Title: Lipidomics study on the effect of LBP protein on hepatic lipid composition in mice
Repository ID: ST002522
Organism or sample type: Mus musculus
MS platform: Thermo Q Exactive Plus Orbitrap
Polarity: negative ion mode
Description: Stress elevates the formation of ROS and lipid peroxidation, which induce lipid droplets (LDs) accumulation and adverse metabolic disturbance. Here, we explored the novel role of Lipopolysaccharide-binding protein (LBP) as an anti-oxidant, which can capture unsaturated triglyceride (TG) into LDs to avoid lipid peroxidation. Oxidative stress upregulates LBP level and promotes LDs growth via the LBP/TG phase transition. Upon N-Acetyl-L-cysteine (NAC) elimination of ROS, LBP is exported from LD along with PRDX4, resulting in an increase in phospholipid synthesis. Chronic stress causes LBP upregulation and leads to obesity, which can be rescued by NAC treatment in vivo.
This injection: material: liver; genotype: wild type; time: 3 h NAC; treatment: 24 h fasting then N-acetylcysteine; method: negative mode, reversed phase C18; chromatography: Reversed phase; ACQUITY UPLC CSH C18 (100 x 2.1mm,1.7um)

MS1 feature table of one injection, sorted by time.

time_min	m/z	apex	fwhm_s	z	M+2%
10.99	243.1600	7.4e4	35	-	-
11.01	926.6111	3.4e5	8	1	-
11.01	722.5501	2.3e5	9	1	-
11.01	703.5101	8.3e4	12	-	-
11.01	214.6561	7.3e4	11	-	-
11.03	820.5858	7.9e5	7	-	-
11.03	740.6057	2.6e5	7	-	-
11.03	934.6542	1.6e5	5	1	-
11.03	760.5655	1.1e5	7	-	-
11.03	1276.7085	1.0e5	12	-	-
11.03	712.5905	1.0e5	4	-	-
11.06	764.5609	1.0e6	7	1	-
11.06	691.4262	4.9e5	8	1	-
11.06	823.5891	3.1e5	5	-	-
11.06	266.1512	2.2e5	22	-	-
11.06	986.6724	2.0e5	4	-	-
11.06	769.3799	2.0e5	5	-	-
11.06	583.5145	2.0e5	13	1	-
11.06	642.5676	1.7e5	11	1	-
11.06	1285.0071	1.4e5	5	-	-
11.06	452.2782	1.3e5	16	-	-
11.06	759.5648	1.3e5	4	-	-
11.06	999.6801	1.0e5	8	-	-
11.06	768.3829	9.4e4	5	-	-
11.06	309.1729	8.5e4	23	-	-
11.08	1207.7170	1.1e6	12	1	34
11.08	888.6179	1.0e6	7	2	-
11.08	235.9258	4.1e5	12	-	-
11.08	1211.0356	3.3e5	5	-	-
11.08	708.6144	3.2e5	7	1	-
11.08	715.5782	2.8e5	5	-	-
11.08	782.4288	2.7e5	5	-	-
11.08	299.9189	2.6e5	11	-	-
11.08	635.5417	2.3e5	7	-	-
11.08	971.6628	1.8e5	5	-	-
11.08	678.5861	1.8e5	5	-	-
11.08	367.9061	1.8e5	10	-	-
11.08	311.2015	1.4e5	23	-	-
11.08	491.3594	1.4e5	44	-	-
11.08	478.2944	1.0e5	15	-	-
11.08	315.2540	9.6e4	23	-	-
11.08	310.9306	8.9e4	7	-	-
11.08	1182.7058	7.7e4	8	-	-
11.08	210.0603	7.4e4	5	-	-
11.10	678.5298	9.4e5	7	1	-
11.10	890.6284	7.1e5	8	1	-
11.10	884.6389	6.9e5	8	1	-
11.10	649.5530	6.0e5	7	1	-
11.10	709.4582	4.4e5	7	-	-
11.10	724.5198	4.1e5	8	1	-
11.10	875.6395	3.6e5	5	-	-
11.10	790.5768	3.4e5	7	1	-
11.10	1151.7317	3.3e5	5	1	-
11.10	844.5459	2.9e5	7	-	-
11.10	1275.7043	1.7e5	13	-	-
11.10	644.4621	1.6e5	9	-	-
11.10	696.5759	1.3e5	5	-	-
11.10	316.9476	1.2e5	9	-	-
11.10	916.6426	1.2e5	8	-	-
11.10	229.0253	1.0e5	20	-	-
11.10	723.5171	9.5e4	15	-	-
11.10	339.1997	9.1e4	19	-	-
11.10	596.5263	6.4e4	11	-	-
11.12	592.3654	8.5e5	11	2	-
11.12	786.5295	7.8e5	7	-	-
11.12	763.5120	7.6e5	13	-	-
11.12	301.2196	5.0e5	9	-	-
11.12	248.9606	2.3e5	11	-	-
11.12	810.6145	2.0e5	8	-	-
11.12	480.3094	2.0e5	12	-	-
11.12	999.1793	1.8e5	8	-	-
11.12	242.9432	1.6e5	9	-	-
11.12	605.3744	1.3e5	7	-	-
11.12	267.1437	1.0e5	19	-	-
11.12	687.5210	7.6e4	8	-	-
11.12	500.2782	7.6e4	9	-	-
11.12	277.1444	7.5e4	22	-	-
11.12	377.2727	7.4e4	45	-	-
11.12	307.0359	6.9e4	67	-	-
11.15	249.9778	5.4e5	15	-	-
11.15	1211.3887	3.2e5	5	-	-
11.15	788.5253	2.3e5	10	1	-
11.15	856.6043	2.3e5	32	-	-
11.15	914.6330	1.9e5	8	-	-
11.15	809.4464	1.7e5	5	-	-
11.15	1233.7344	1.3e5	19	1	82
11.15	832.5131	1.2e5	20	-	-
11.15	387.1145	1.1e5	12	-	-
11.15	787.6104	9.6e4	9	-	-
11.15	328.2362	8.7e4	12	-	-
11.15	481.3324	7.0e4	23	-	-
11.15	842.5902	6.8e4	20	-	-
11.17	782.5703	1.0e6	7	1	13
11.17	767.6058	7.5e5	5	1	-
11.17	826.6069	2.3e5	9	-	-
11.17	688.5280	2.2e5	9	1	-
11.17	1336.0355	1.9e5	7	-	-
11.17	793.3964	1.4e5	7	1	106
11.17	813.6213	1.2e5	8	-	-
11.17	311.1685	1.1e5	18	-	-
11.17	243.1963	9.0e4	65	-	-
11.17	524.2782	8.8e4	16	-	-
11.17	280.2360	6.1e4	25	-	-
11.19	1211.7503	4.6e5	27	1	-
11.19	779.4022	1.1e5	7	-	-
11.19	686.5734	1.0e5	10	-	-
11.19	293.2120	8.5e4	8	-	-
11.21	717.4411	8.5e5	9	1	21
11.21	880.5298	7.2e5	8	1	14
11.21	826.6445	4.6e5	7	1	-
11.21	816.6128	3.4e5	7	-	-
11.21	759.5644	2.3e5	7	1	-
11.21	788.5449	2.3e5	28	1	-
11.21	1310.1025	1.9e5	7	1	40
11.21	931.4894	1.7e5	7	-	-
11.21	828.5167	1.5e5	8	-	-
11.21	325.1842	1.1e5	16	-	-
11.21	729.5271	7.6e4	15	-	-
11.24	1490.1163	6.2e5	5	1	-
11.24	1500.1826	3.2e5	5	-	-
11.24	844.4798	2.7e5	7	1	-
11.24	714.5444	2.6e5	11	1	-
11.24	1512.0987	2.5e5	5	1	-
11.24	481.4259	2.4e5	7	-	-
11.24	802.5140	2.4e5	7	1	32
11.24	948.5195	2.3e5	8	1	-
11.24	874.5137	1.6e5	7	-	-
11.24	829.5300	1.4e5	8	1	-
11.24	807.5942	1.2e5	10	-	-
11.24	888.5718	9.5e4	7	-	-
11.24	749.5327	7.3e4	10	-	-
11.26	817.6132	8.0e5	7	1	15
11.26	868.6109	3.6e5	6	1	-
11.26	704.5457	2.0e5	7	-	-
11.26	918.6597	1.7e5	6	1	-
11.26	698.5502	1.2e5	6	-	-
11.26	731.5297	1.2e5	8	-	-
11.26	616.5683	1.2e5	4	-	-
11.26	832.6506	8.2e4	16	-	-
11.26	853.5779	7.5e4	10	-	-
11.28	757.5442	3.4e5	7	1	-
11.28	805.6460	3.2e5	6	1	-
11.28	703.5070	3.0e5	7	1	59
11.28	862.5583	2.6e5	8	1	-
11.28	785.5796	2.2e5	10	1	-
11.28	723.5937	1.6e5	8	-	-
11.28	914.6038	1.1e5	6	-	-
11.28	730.5301	1.0e5	10	-	-
11.28	713.5371	6.9e4	6	-	-
11.28	870.5484	6.5e4	7	-	-
11.30	892.6441	9.1e5	8	1	19
11.33	1127.7330	5.5e5	7	1	37
11.33	1483.4069	4.7e5	6	-	-
11.33	838.5582	3.4e5	16	1	-
11.33	1550.8926	2.5e5	6	1	42
11.33	1002.7112	1.6e5	6	1	-
11.33	232.9312	1.1e5	37	-	-
11.33	775.5159	6.8e4	8	1	-
11.33	370.9770	6.2e4	6	-	-
11.35	842.6294	7.3e5	6	-	-
11.35	869.6488	3.5e5	6	1	-
11.35	920.6445	2.4e5	7	1	-
11.35	1163.2841	2.4e5	6	1	-
11.35	943.6536	1.6e5	10	-	-
11.38	911.6484	9.4e5	8	1	15
11.38	678.5601	9.3e5	7	-	-
11.38	705.5793	8.0e5	6	1	11
11.38	857.6755	6.7e5	7	1	15
11.38	820.6097	5.0e5	7	1	15
11.38	756.5781	4.5e5	7	1	-
11.38	1034.7378	4.3e5	7	1	26
11.38	979.6362	2.1e5	7	1	-
11.38	783.6370	1.6e5	7	1	-
11.38	727.5995	1.6e5	6	-	-
11.38	681.5595	1.4e5	6	-	-
11.38	210.9150	1.4e5	7	-	-
11.38	1047.6243	8.4e4	8	-	-
11.38	658.5454	8.4e4	10	-	-
11.38	835.6313	7.5e4	8	-	-
11.38	211.1659	7.2e4	6	-	-
11.38	210.9215	6.5e4	6	-	-
11.40	976.6954	5.5e5	7	1	20
11.40	826.6418	3.0e5	7	-	-
11.40	940.6304	7.6e4	7	-	-
11.42	885.6322	7.9e5	7	1	17
11.42	733.5436	4.0e5	7	1	-
11.42	797.5905	2.4e5	10	1	-
11.42	669.5130	2.0e5	7	1	-
11.42	953.6205	1.9e5	7	1	-
11.42	1008.7211	1.8e5	6	1	-
11.42	757.6235	1.4e5	7	1	-
11.42	807.6166	1.2e5	6	-	-
11.42	917.6587	1.1e5	7	-	-
11.42	204.4111	1.1e5	7	-	-
11.42	896.5804	8.0e4	6	1	-
11.42	1279.8283	6.6e4	6	1	-
11.44	846.6233	9.3e5	11	1	14
11.44	866.6280	4.4e5	7	1	-
11.44	766.5763	2.0e5	7	1	-
11.44	1263.8315	1.5e5	7	1	-
